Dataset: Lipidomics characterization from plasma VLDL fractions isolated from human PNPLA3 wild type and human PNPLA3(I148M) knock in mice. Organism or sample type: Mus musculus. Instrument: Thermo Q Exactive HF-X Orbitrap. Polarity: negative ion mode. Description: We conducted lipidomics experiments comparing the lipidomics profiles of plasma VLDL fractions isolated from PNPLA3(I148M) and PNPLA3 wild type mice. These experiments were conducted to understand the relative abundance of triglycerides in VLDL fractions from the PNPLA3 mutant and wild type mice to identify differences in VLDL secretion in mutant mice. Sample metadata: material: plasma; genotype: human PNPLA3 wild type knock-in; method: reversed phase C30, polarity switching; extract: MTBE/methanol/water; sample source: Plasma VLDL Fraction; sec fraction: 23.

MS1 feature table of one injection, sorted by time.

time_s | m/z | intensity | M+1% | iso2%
4 | 261.1207 | 2.6e5 | - | -
4 | 458.8604 | 2.4e5 | - | -
4 | 325.1848 | 2.3e5 | - | -
4 | 248.8500 | 2.2e5 | - | -
4 | 285.9090 | 2.1e5 | - | -
4 | 275.8795 | 1.9e5 | - | -
4 | 286.0662 | 1.8e5 | - | -
4 | 239.9029 | 1.4e5 | - | -
7 | 500.9064 | 4.9e4 | - | -
9 | 343.9954 | 5.8e4 | - | -
10 | 207.8366 | 2.1e5 | - | -
10 | 331.9731 | 6.3e4 | - | -
11 | 210.8839 | 1.8e5 | - | -
11 | 257.9395 | 1.8e5 | - | -
12 | 458.8945 | 5.8e4 | - | -
17 | 249.0021 | 1.4e5 | - | -
17 | 608.8461 | 6.9e4 | - | -
17 | 844.9481 | 5.7e4 | - | -
21 | 536.8642 | 6.0e4 | - | -
22 | 248.8303 | 7.3e4 | - | -
22 | 618.8681 | 5.9e4 | - | -
23 | 232.9315 | 2.3e5 | - | -
23 | 209.9264 | 2.1e5 | - | -
23 | 250.9807 | 1.5e5 | - | -
23 | 224.8433 | 9.8e4 | - | -
23 | 260.9161 | 6.7e4 | - | -
23 | 239.9029 | 6.6e4 | - | -
23 | 202.9179 | 5.0e4 | - | -
24 | 622.8613 | 6.4e4 | - | -
24 | 393.9435 | 5.6e4 | - | -
25 | 574.8847 | 6.2e4 | - | -
26 | 249.1168 | 6.4e4 | - | -
26 | 204.9565 | 5.2e4 | - | -
29 | 257.9394 | 2.5e5 | - | -
29 | 212.8817 | 1.7e5 | - | -
29 | 237.9308 | 7.5e4 | - | -
30 | 224.8388 | 9.3e4 | - | -
30 | 229.0080 | 6.3e4 | - | -
31 | 248.8279 | 7.3e4 | - | -
31 | 250.1591 | 6.1e4 | - | -
